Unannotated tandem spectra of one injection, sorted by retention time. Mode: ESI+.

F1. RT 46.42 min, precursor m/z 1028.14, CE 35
strong (>30%): 1018.476 1010.776 1005.603 1001.140 994.116 975.508 939.452 913.660 897.466 889.880 883.329 873.679 869.473 865.986 783.507 597.219 583.295 439.117
medium (5-30%): 1011.813 992.030 956.687 932.111 911.641 868.350 707.446 674.052 572.046 493.332

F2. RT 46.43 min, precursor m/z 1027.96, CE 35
strong (>30%): 1008.231 971.868 938.868 661.236 533.952
medium (5-30%): 970.972 952.269 900.730 889.581 867.525 738.639 702.633 568.230 476.966 373.382 338.325
weak (<5%): 959.175 808.753 777.625

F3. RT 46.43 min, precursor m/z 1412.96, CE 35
strong (>30%): 1390.479 1212.638 1202.745 1071.603 1024.582 932.890 908.499 760.618 584.378 429.861
medium (5-30%): 1393.961 945.630 792.455 762.518 665.351

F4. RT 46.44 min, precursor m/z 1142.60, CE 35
strong (>30%): 1126.809 1124.693 1116.926 1111.508 1099.736 1088.665 1020.801 984.118 485.930

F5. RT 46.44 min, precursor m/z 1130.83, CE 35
strong (>30%): 1082.046 1062.061 1045.490 1008.688
medium (5-30%): 1094.809 1026.743 904.240

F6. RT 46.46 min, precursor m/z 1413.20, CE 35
strong (>30%): 1395.556 1385.576 1324.570 1276.804
medium (5-30%): 1394.443 1282.043 1057.365 840.017 810.441 584.713
weak (<5%): 1369.816 695.005

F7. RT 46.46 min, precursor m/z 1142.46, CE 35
strong (>30%): 1020.604
medium (5-30%): 942.513 901.200 845.464

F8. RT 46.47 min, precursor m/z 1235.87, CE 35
strong (>30%): 1165.820 1142.806 1142.152
medium (5-30%): 1222.649 1203.177 1193.213 1192.531 1191.696 1127.785 1105.802 1100.079 1094.115 997.323 893.225 761.972

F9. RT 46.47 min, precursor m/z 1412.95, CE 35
strong (>30%): 1329.251 1281.580 1266.635 1041.812 840.640 750.447
medium (5-30%): 1295.605 1274.556 1207.333 1080.863 890.415 837.606 498.100

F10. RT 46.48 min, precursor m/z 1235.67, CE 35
strong (>30%): 1086.557 1081.059

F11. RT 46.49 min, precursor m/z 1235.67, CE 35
strong (>30%): 1191.626 1142.288
medium (5-30%): 1217.830 1203.251 1201.709 1198.247 1192.781 1165.833 1143.121 1105.820 1101.118 1099.701 1040.997 893.541 815.769

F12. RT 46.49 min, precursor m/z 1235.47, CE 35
strong (>30%): 1142.374 1100.190 912.583 893.699
medium (5-30%): 1191.989 1165.661 1094.928 1012.123

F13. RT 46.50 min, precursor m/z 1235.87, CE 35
strong (>30%): 1165.692 1142.899 1142.158
medium (5-30%): 1223.825 1222.628 1203.257 1193.008 1191.925 1132.073 1105.905 1099.823 1032.527 997.620 926.922 893.394 815.546 761.997

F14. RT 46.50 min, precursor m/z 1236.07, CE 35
strong (>30%): 1166.019 1142.422
medium (5-30%): 1222.619 1203.361 1193.179 1192.025 1143.343 1132.300 1105.949 1099.903 997.765 893.586 762.135
weak (<5%): 1223.778 1159.877 1055.724 1032.850 933.745

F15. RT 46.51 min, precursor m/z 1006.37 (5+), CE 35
strong (>30%): 1994.255 1984.715 1932.210 1864.963
medium (5-30%): 1996.513 1995.656 1993.152 1987.775 1979.968 1978.555 1976.289 1969.688 1962.666 1961.663 1960.034 1948.898 1946.565 1889.137 1068.903
weak (<5%): 1999.743 1991.589 1953.810 1930.993 1872.548 1839.036 1797.255 994.323 988.674

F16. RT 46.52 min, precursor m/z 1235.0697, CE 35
strong (>30%): 1222.841 1165.592 1142.089 1132.150 1105.929 997.273 815.583
medium (5-30%): 1192.011

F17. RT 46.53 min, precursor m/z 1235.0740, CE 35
strong (>30%): 1165.854 1142.785 1142.142 1105.907
medium (5-30%): 1223.548 1222.492 1203.660 1203.047 1194.550 1193.083 1191.920 1132.169 1103.091 1099.821 997.745 893.316 761.952 638.406

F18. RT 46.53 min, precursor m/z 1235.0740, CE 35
strong (>30%): 1142.425
medium (5-30%): 1222.725 1203.332 1193.488 1192.758 1191.940 1165.809 1143.410 1132.129 1106.179 1105.553 1099.957 1032.715 997.708 893.367 815.456 762.002
weak (<5%): 1160.167 1094.112

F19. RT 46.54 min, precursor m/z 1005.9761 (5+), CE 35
strong (>30%): 1994.649 1993.595 1988.878 1985.043 1982.638 1949.278 1936.635 1918.510
medium (5-30%): 1998.307 1991.993 1990.173 1987.760 1978.815 1977.068 1970.080 1968.040 1960.811 1956.146 1940.302 1929.015 1925.415 1872.733 1756.805 1292.613 1174.477 974.668 954.577 907.815

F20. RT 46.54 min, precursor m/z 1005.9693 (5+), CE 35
strong (>30%): 1984.231 1978.186 1949.214 1941.266 1913.748
medium (5-30%): 1997.678 1995.331 1994.283 1986.946 1981.353 1980.448 1975.449 1969.652 1965.198 1936.151 1927.282 1924.013 1921.472 1914.544 1909.205 1189.509 1147.565 1072.099 1032.830 982.876 960.117 892.589 881.448

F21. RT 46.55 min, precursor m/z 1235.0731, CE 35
strong (>30%): 1186.898 1100.948
medium (5-30%): 1202.785

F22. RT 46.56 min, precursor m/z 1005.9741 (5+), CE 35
strong (>30%): 1988.770 1987.671 1986.517 1985.006 1981.514 1979.351 1973.190 1958.926 1948.411 1912.164
medium (5-30%): 1999.698 1998.927 1995.372 1993.809 1980.474 1976.297 1975.369 1970.121 1967.726 1966.649 1965.567 1961.546 1935.815 1907.343 1905.109 1896.763 1890.295 983.008

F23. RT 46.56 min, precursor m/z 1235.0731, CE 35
strong (>30%): 1165.902 1142.421
medium (5-30%): 1223.614 1222.670 1203.301 1192.997 1191.908 1143.193 1132.138 1105.997 1100.143 998.136 997.508 893.558 815.642 762.012
weak (<5%): 1194.798 1032.503 927.203 638.202

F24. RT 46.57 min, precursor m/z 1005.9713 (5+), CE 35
strong (>30%): 1995.794 1975.616 1961.679
medium (5-30%): 1999.437 1993.065 1991.495 1989.205 1985.453 1974.891 1971.391 1969.290 1966.410 1965.705 1959.187 1945.307 1933.480 1926.771 1916.196 1906.088 1891.154 1876.976 1862.344 1293.131 1255.378 1147.476 1072.295 984.216 983.081

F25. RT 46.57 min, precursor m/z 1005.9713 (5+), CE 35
strong (>30%): 1995.874 1987.284 1964.601 1962.935
medium (5-30%): 1999.261 1997.647 1994.443 1993.676 1992.189 1989.662 1988.532 1986.025 1984.803 1984.021 1981.463 1978.360 1975.205 1967.307 1965.410 1961.732 1953.573 1952.565 1921.668 1881.385
weak (<5%): 1979.550 1960.928 1918.793 1255.100

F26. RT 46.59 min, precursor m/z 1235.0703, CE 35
strong (>30%): 1222.525 1206.469 1142.636 1100.253 1080.558 990.618

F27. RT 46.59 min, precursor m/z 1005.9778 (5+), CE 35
strong (>30%): 1995.199 1988.967 1975.522 1937.276 1932.649
medium (5-30%): 1999.629 1997.934 1993.229 1990.420 1983.989 1981.263 1978.560 1976.600 1967.582 1965.773 1964.737 1955.904 1951.970 1950.775 1946.317 1944.958 1930.391 1907.292 1865.431 1821.734 1778.051 1209.302 973.682

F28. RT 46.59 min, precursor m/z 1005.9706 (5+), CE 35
strong (>30%): 1966.248 1965.362 1200.155 1189.595 1147.505 1072.276 1033.136 982.781 969.817
medium (5-30%): 1998.285 1993.927 1992.288 1991.526 1987.404 1982.752 1981.958 1980.708 1967.077 1961.821 1942.333 1311.702 1293.159 1292.450 1255.192 1151.872 1049.772 960.050 892.579

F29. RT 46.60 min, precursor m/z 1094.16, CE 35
strong (>30%): 995.742 949.721
medium (5-30%): 1077.641 1076.817 1060.737 1007.819 977.690 960.557 910.704 881.662 847.294 819.703 742.605 637.456 626.529 609.461

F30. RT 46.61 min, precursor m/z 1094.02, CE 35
strong (>30%): 1076.953 1007.935 995.641 730.905
medium (5-30%): 724.709

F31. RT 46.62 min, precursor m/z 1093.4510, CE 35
strong (>30%): 1076.699 995.638 977.762 949.770 847.414
medium (5-30%): 1065.490 1061.773 1060.592 960.642 881.533 819.602 637.505 625.690

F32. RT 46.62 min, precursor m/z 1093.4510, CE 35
strong (>30%): 995.741 949.788
medium (5-30%): 1077.633 1066.730 1048.693 1034.800 977.746 881.655 847.620 836.617 819.676 609.592

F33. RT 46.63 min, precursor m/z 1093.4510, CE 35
strong (>30%): 1077.835 1071.311 995.682 960.653 949.795
medium (5-30%): 1077.117 932.409

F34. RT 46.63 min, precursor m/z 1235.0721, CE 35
strong (>30%): 1166.073 1143.346 1142.500
medium (5-30%): 1223.679 1222.645 1203.339 1193.180 1192.013 1137.370 1132.178 1106.175 1105.491 1100.382 1099.701 997.879 894.145 893.522 815.697 762.416 761.816
weak (<5%): 1032.657

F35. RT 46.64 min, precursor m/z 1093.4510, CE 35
strong (>30%): 995.791
medium (5-30%): 1076.689 1060.373 997.841 977.783 960.738 950.061 949.430 898.227 881.793 847.520 625.568 609.414

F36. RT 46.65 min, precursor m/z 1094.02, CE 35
strong (>30%): 995.697 949.603
medium (5-30%): 1077.588 1076.576 1007.596 977.773 819.632 637.135 626.582

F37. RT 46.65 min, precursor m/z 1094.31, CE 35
strong (>30%): 1077.594 1031.849 1007.896 995.829 995.130 960.325 949.823 637.794

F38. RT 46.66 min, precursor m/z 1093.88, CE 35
strong (>30%): 1078.663 1078.029 1076.759 995.802 949.631 719.634
medium (5-30%): 836.774 579.587

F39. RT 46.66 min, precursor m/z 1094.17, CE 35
strong (>30%): 995.677 977.570
medium (5-30%): 1077.487 1007.515 960.781 949.753 881.586 864.757 725.524 637.469 625.536 609.477

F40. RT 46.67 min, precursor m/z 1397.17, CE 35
strong (>30%): 1378.182 1368.308 1055.198 997.862 972.500 966.617 813.248 789.886
medium (5-30%): 1279.330 975.816 844.874 723.499

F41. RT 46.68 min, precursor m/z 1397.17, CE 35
strong (>30%): 1332.742 1319.453
medium (5-30%): 1379.561 1315.704 1268.158 1185.756 1180.516 1097.144 884.822 631.961
weak (<5%): 826.382

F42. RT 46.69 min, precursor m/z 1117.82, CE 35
strong (>30%): 1101.416 1099.449 1055.326 1019.507 933.710
medium (5-30%): 1115.252 1105.161 1103.434 1089.539 1069.632 1063.422 1053.651 1044.858 1042.291 1018.893 1003.057 991.880 978.464 969.299 956.744 931.750 906.795 798.261 794.634 790.955 662.310 488.180 483.696

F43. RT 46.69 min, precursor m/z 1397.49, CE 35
strong (>30%): 1245.188 1025.704
medium (5-30%): 1039.830 556.599

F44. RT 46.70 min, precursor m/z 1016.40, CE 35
strong (>30%): 1003.654 997.068 988.644 978.521 973.406 972.724 943.835 867.136 817.284 741.920
medium (5-30%): 999.971 998.414 987.181 918.735 916.130 908.322 887.601 746.517 743.703 673.455 508.359

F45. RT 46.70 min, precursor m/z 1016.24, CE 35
strong (>30%): 998.950 992.195 990.250 988.607 946.381 900.931 770.254 765.680
medium (5-30%): 999.592 994.518 984.568 953.678 923.587 826.567 815.952 783.016 717.343 711.713 682.972 674.606 673.298 634.700 607.435 594.094 495.319
weak (<5%): 916.476

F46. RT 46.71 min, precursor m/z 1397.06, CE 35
strong (>30%): 1354.990 1342.723 1173.466
medium (5-30%): 1379.925 1310.038 1296.982 967.579 726.344 644.113 534.397

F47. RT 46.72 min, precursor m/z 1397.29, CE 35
strong (>30%): 1115.002 802.613 642.572
medium (5-30%): 1347.358 1323.343 1185.471 1025.624 798.840 713.402 516.421 399.212

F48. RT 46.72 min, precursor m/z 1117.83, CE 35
strong (>30%): 1101.027 1099.364 1097.525 1090.060 1060.241 1013.541 969.702 912.138 889.171 856.577
medium (5-30%): 1105.827 1082.881 1081.593 1073.905 1064.547 1017.359 945.542 873.727 864.056 813.526 774.716 670.391 668.576 558.261 524.443 410.477 339.813
weak (<5%): 941.902

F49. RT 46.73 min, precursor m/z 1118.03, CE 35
strong (>30%): 1102.629 1094.054 1092.987 1089.626 1011.615 950.156 863.404
medium (5-30%): 1096.216 1082.886 1060.734 1005.089 987.911 972.607 954.395 948.631 942.686 897.595 873.937 814.405 759.720 731.523 637.452 592.979 523.715 518.134
weak (<5%): 1047.841 692.618

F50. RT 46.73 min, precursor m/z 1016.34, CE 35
strong (>30%): 999.583 998.671 997.661 988.693 959.753 930.941 568.217
medium (5-30%): 1002.348 981.033 975.418 952.630 936.753 834.452 805.285 654.445 641.054 639.312 627.531 625.538 590.430
weak (<5%): 681.856 610.730

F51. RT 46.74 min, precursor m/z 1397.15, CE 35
strong (>30%): 1378.733 1325.847 1283.015 1274.008 1231.043 1087.576 997.386 928.602 909.682
medium (5-30%): 803.545 674.160 568.393 486.435

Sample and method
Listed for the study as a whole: food metagenome, blank sample
Acquired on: LTQ-FT (Thermo Fisher Scientific)
This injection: food: Liquid milk; organism: food metagenome
Project: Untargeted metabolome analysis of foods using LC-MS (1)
